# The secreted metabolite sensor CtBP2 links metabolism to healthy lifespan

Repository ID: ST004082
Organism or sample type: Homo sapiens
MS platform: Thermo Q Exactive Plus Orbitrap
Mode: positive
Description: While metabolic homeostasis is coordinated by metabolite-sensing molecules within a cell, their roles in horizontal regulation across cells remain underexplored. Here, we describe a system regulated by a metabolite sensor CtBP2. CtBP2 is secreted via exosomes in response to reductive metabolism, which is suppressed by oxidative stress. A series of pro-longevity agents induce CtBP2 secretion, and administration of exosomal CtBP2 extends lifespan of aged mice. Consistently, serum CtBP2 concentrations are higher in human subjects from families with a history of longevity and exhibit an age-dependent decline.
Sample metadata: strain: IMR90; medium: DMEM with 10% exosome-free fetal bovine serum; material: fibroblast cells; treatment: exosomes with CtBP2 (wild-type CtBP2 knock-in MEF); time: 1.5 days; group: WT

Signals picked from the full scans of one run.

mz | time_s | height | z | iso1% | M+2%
229.099 | 336 | 1.1e5 | 3 | 28 | -
270.119 | 336 | 3.1e4 | - | - | -
138.587 | 336 | 2.0e4 | - | - | -
275.171 | 337 | 5.2e4 | - | - | -
735.086 | 337 | 3.2e4 | - | - | -
113.059 | 337 | 1.2e4 | - | - | -
115.069 | 337 | 6.0e4 | - | - | -
131.103 | 337 | 4.3e4 | - | - | -
86.096 | 337 | 1.9e4 | - | - | -
135.084 | 337 | 1.4e4 | - | - | -
100.087 | 338 | 9.7e4 | - | - | -
260.196 | 338 | 9.5e4 | 1 | 12 | -
156.054 | 338 | 6.0e4 | - | - | -
98.071 | 338 | 5.3e4 | - | - | -
156.081 | 338 | 4.2e4 | - | - | -
273.155 | 338 | 4.1e4 | - | - | -
151.768 | 338 | 3.1e4 | - | - | -
126.102 | 339 | 8.2e4 | - | - | -
82.052 | 339 | 7.7e4 | - | - | -
140.082 | 339 | 7.5e4 | - | - | -
158.092 | 339 | 6.9e4 | - | - | -
142.097 | 339 | 5.6e4 | - | - | -
156.069 | 339 | 5.1e4 | - | - | -
125.071 | 339 | 3.8e4 | - | - | -
83.060 | 339 | 3.8e4 | - | - | -
156.053 | 339 | 3.7e4 | - | - | -
151.769 | 339 | 3.2e4 | - | - | -
160.570 | 339 | 3.2e4 | - | - | -
95.060 | 339 | 3.2e4 | - | - | -
156.286 | 339 | 2.6e4 | - | - | -
312.142 | 339 | 2.3e4 | - | - | -
81.044 | 339 | 2.1e4 | - | - | -
155.867 | 339 | 2.1e4 | - | - | -
93.045 | 339 | 1.9e4 | - | - | -
109.076 | 339 | 1.6e4 | - | - | -
156.452 | 339 | 1.3e4 | - | - | -
111.091 | 339 | 1.4e5 | 1 | 7 | -
147.113 | 339 | 1.3e5 | - | - | -
156.072 | 339 | 6.7e4 | - | - | -
119.019 | 339 | 4.1e4 | - | - | -
156.099 | 339 | 4.0e4 | - | - | -
161.128 | 339 | 2.4e4 | - | - | -
127.086 | 339 | 1.7e4 | - | - | -
262.139 | 340 | 5.9e4 | - | - | -
72.044 | 340 | 1.9e4 | - | - | -
152.092 | 340 | 1.4e4 | - | - | -
254.149 | 340 | 1.5e5 | 1 | 14 | -
137.073 | 340 | 8.6e4 | - | - | -
126.091 | 340 | 5.4e4 | - | - | -
269.160 | 340 | 3.8e4 | - | - | -
140.764 | 340 | 1.7e4 | - | - | -
137.066 | 340 | 1.4e4 | - | - | -
137.065 | 340 | 1.2e4 | - | - | -
137.123 | 340 | 1.1e4 | - | - | -
124.075 | 341 | 1.4e5 | 1 | 6 | -
277.165 | 341 | 6.3e4 | 1 | 17 | -
108.081 | 341 | 5.3e4 | - | - | -
279.181 | 341 | 4.0e4 | - | - | -
137.052 | 341 | 3.7e4 | - | - | -
171.076 | 341 | 2.3e4 | - | - | -
110.096 | 341 | 2.2e4 | - | - | -
137.051 | 341 | 2.1e4 | - | - | -
137.075 | 341 | 1.9e4 | - | - | -
98.096 | 341 | 1.9e4 | - | - | -
133.520 | 341 | 1.7e4 | - | - | -
165.100 | 341 | 1.6e4 | - | - | -
252.207 | 341 | 1.6e4 | - | - | -
175.026 | 341 | 1.6e4 | - | - | -
127.123 | 341 | 1.3e4 | - | - | -
268.201 | 341 | 1.3e4 | - | - | -
157.097 | 341 | 1.2e4 | - | - | -
137.076 | 341 | 1.1e4 | - | - | -
138.581 | 341 | 1.2e5 | - | - | -
159.112 | 341 | 7.1e4 | 1 | 10 | -
129.576 | 341 | 7.1e4 | - | - | -
116.143 | 341 | 6.9e4 | 1 | 9 | -
137.074 | 341 | 6.5e4 | - | - | -
94.065 | 341 | 3.2e4 | - | - | -
155.081 | 341 | 2.2e4 | - | - | -
132.138 | 341 | 2.2e4 | - | - | -
173.128 | 341 | 2.2e4 | - | - | -
132.958 | 341 | 2.2e4 | - | - | -
171.112 | 341 | 1.9e4 | - | - | -
173.092 | 341 | 1.8e4 | - | - | -
100.112 | 341 | 1.5e4 | - | - | -
144.115 | 341 | 1.3e4 | - | - | -
147.594 | 342 | 1.1e5 | - | - | -
294.181 | 342 | 3.5e4 | 1 | 17 | -
129.138 | 342 | 3.3e4 | - | - | -
148.096 | 342 | 2.0e4 | - | - | -
177.042 | 342 | 1.4e4 | - | - | -
276.155 | 342 | 1.5e5 | 1 | 8 | -
104.107 | 343 | 6.4e4 | - | - | -
764.138 | 343 | 1.9e4 | 1 | 18 | -
288.202 | 344 | 7.9e4 | 1 | 12 | -
145.107 | 344 | 4.4e4 | - | - | -
204.134 | 344 | 4.2e4 | - | - | -
131.573 | 344 | 4.6e4 | - | - | -
285.119 | 344 | 4.5e4 | 1 | 10 | -
290.145 | 344 | 3.6e4 | 1 | 7 | -
142.097 | 344 | 2.7e4 | - | - | -
125.071 | 345 | 9.3e4 | 1 | 7 | -
127.086 | 345 | 5.7e4 | - | - | -
284.135 | 345 | 3.3e4 | 1 | 10 | -
143.063 | 345 | 2.4e4 | - | - | -
189.134 | 345 | 1.6e4 | - | - | -
156.042 | 345 | 1.5e4 | - | - | -
303.144 | 345 | 1.2e4 | - | - | -
129.102 | 345 | 6.7e4 | 1 | 5 | -
152.105 | 345 | 1.6e4 | - | - | -
138.599 | 345 | 1.3e4 | - | - | -
100.112 | 345 | 1.2e4 | - | - | -
170.092 | 346 | 9.5e4 | - | - | -
304.161 | 346 | 6.7e4 | 1 | 13 | -
152.584 | 347 | 7.3e4 | 2 | 13 | -
161.597 | 347 | 2.9e4 | 2 | 20 | -
171.095 | 347 | 2.9e4 | - | - | -
350.537 | 348 | 1.7e4 | 3 | 50 | -
271.103 | 349 | 9.3e4 | 1 | 11 | -
285.119 | 349 | 4.7e4 | 1 | 14 | -
312.639 | 349 | 2.9e4 | 2 | 27 | -
205.154 | 350 | 7.5e4 | 1 | 10 | -
290.145 | 350 | 6.2e4 | 1 | 11 | -
145.576 | 350 | 2.3e4 | - | - | -
115.050 | 350 | 1.8e4 | - | - | -
141.091 | 350 | 1.2e4 | - | - | -
166.108 | 350 | 1.1e4 | - | - | -
179.128 | 350 | 1.2e5 | - | - | -
155.592 | 350 | 5.3e4 | 2 | 13 | -
357.249 | 350 | 5.0e4 | 1 | 22 | -
310.175 | 350 | 4.4e4 | 1 | 14 | -
118.086 | 351 | 1.1e5 | - | - | -
736.107 | 351 | 2.1e4 | - | - | -
134.117 | 351 | 1.9e4 | - | - | -
163.594 | 351 | 1.6e4 | - | - | -
116.090 | 351 | 1.2e4 | - | - | -
106.086 | 352 | 6.7e4 | - | - | -
172.120 | 352 | 1.6e4 | - | - | -
185.128 | 353 | 1.1e5 | 2 | 21 | -
369.249 | 353 | 3.7e4 | 1 | 21 | -
166.600 | 353 | 2.1e4 | - | - | -
136.062 | 353 | 9.0e4 | 1 | 5 | -
88.076 | 353 | 3.0e4 | - | - | -
118.086 | 354 | 1.3e5 | - | - | -
727.107 | 354 | 6.1e4 | 1 | 19 | -
223.165 | 354 | 2.4e4 | - | - | -
100.112 | 354 | 1.2e4 | - | - | -
319.139 | 354 | 5.4e4 | 1 | 18 | -
160.073 | 354 | 2.6e4 | 2 | 12 | -
132.102 | 354 | 1.8e4 | - | - | -
141.091 | 354 | 1.2e4 | - | - | -
104.071 | 355 | 7.7e4 | - | - | -
87.044 | 355 | 3.9e4 | - | - | -
338.182 | 355 | 2.2e4 | 1 | 12 | -
173.116 | 355 | 1.3e4 | - | - | -
86.060 | 356 | 8.6e4 | 1 | 6 | -
169.594 | 356 | 2.2e4 | 2 | 23 | -
87.044 | 356 | 1.3e5 | 1 | 3 | -
118.086 | 356 | 1.2e5 | - | - | -
725.091 | 356 | 1.0e5 | 1 | 16 | -
120.102 | 356 | 1.0e5 | 1 | 5 | -
90.091 | 357 | 2.2e4 | - | - | -
111.011 | 357 | 1.4e4 | - | - | -
218.150 | 357 | 1.1e4 | - | - | -
391.283 | 358 | 2.7e4 | - | - | -
113.060 | 358 | 1.3e4 | - | - | -
193.611 | 358 | 1.2e4 | - | - | -
159.113 | 359 | 1.7e4 | - | - | -
667.086 | 359 | 2.2e4 | 1 | 18 | -
407.666 | 359 | 1.7e4 | 2 | 34 | -
267.441 | 359 | 1.7e4 | 3 | 40 | -
400.658 | 360 | 4.3e4 | 2 | 40 | -
69.113 | 360 | 4.2e4 | - | - | -
203.150 | 360 | 3.5e4 | - | - | -
157.086 | 360 | 1.2e4 | - | - | -
206.152 | 361 | 8.1e4 | 2 | 20 | -
113.060 | 361 | 1.3e4 | - | - | -
172.071 | 361 | 1.6e4 | - | - | -
129.066 | 361 | 1.4e4 | - | - | -
201.608 | 362 | 3.6e4 | - | - | -
375.223 | 362 | 2.6e4 | - | - | -
256.850 | 362 | 2.0e4 | 3 | 41 | -
168.077 | 363 | 9.1e4 | 1 | 8 | -
120.065 | 363 | 3.0e4 | - | - | -
167.110 | 363 | 1.4e4 | - | - | -
120.102 | 364 | 1.1e4 | - | - | -
456.845 | 364 | 2.5e4 | - | - | -
570.804 | 364 | 2.2e4 | 2 | 45 | -
456.644 | 364 | 1.9e4 | - | - | -
570.554 | 364 | 1.7e4 | 2 | 90 | -
87.080 | 365 | 3.8e4 | - | - | -
180.123 | 365 | 1.7e4 | 2 | 17 | -
457.046 | 365 | 1.4e4 | - | - | -
179.128 | 365 | 1.9e4 | 2 | 21 | -
129.102 | 366 | 3.6e4 | - | - | -
160.084 | 366 | 3.0e4 | 2 | 13 | -
319.161 | 366 | 1.7e4 | - | - | -
118.086 | 367 | 1.1e5 | - | - | -
69.113 | 367 | 4.5e4 | - | - | -
141.091 | 367 | 1.3e4 | - | - | -
